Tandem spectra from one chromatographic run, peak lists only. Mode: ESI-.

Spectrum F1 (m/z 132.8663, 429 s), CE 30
[55.1706 2]
[55.2646 2]
[56.5304 2]
[64.2087 2]
[84.2817 2]
[97.6578 2]
[132.8663 100]

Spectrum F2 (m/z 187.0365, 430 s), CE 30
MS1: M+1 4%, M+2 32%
[58.6662 89]
[60.0757 100]
[83.2254 90]
[102.8887 86]
[103.4016 80]
[120.8178 98]
[121.5293 99]
[128.7714 84]

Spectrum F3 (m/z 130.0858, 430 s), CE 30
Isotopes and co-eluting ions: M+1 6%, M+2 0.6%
[64.9310 11]
[69.6704 11]
[77.4844 12]
[88.4338 11]
[95.6935 13]
[130.0856 100]

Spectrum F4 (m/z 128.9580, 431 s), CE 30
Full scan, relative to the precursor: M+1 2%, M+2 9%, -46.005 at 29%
[52.9063 91]
[62.6874 85]
[109.7977 100]

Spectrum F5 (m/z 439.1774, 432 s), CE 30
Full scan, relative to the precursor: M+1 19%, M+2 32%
[87.0548 22]
[88.0388 42]
[134.1775 5]
[403.2007 100]

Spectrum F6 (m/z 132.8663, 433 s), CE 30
[60.0924 2]
[86.5562 2]
[128.2538 2]
[132.8663 100]

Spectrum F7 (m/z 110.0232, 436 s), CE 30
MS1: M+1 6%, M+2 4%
[51.7940 8]
[57.2634 8]
[70.8497 9]
[71.5508 8]
[74.4803 9]
[98.9886 9]
[110.0233 100]

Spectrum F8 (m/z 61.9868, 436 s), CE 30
[61.9868 100]

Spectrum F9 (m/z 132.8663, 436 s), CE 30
[51.5455 2]
[59.3495 2]
[77.7698 2]
[91.7725 1]
[132.8663 100]

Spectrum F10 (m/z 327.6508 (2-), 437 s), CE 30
[75.0070 46]
[80.2530 8]
[81.4223 7]
[85.0277 19]
[118.5861 8]
[327.6512 100]
[345.9901 8]
[346.7630 9]
[462.2687 13]
[480.2768 48]

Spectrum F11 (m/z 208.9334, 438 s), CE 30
[54.0330 100]
[67.0587 91]
[96.0344 92]
[172.9561 93]

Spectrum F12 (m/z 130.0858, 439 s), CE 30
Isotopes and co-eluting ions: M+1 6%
[67.0583 14]
[74.6989 13]
[79.5646 15]
[85.7632 18]
[87.2773 14]
[130.0854 100]

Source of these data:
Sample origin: Homo sapiens
Acquired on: Thermo Q Exactive Plus Orbitrap
Time: time point 16
Method: HILIC, negative mode
Material: jejunum lumen supernatant
Run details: factor: Time point 16
Title: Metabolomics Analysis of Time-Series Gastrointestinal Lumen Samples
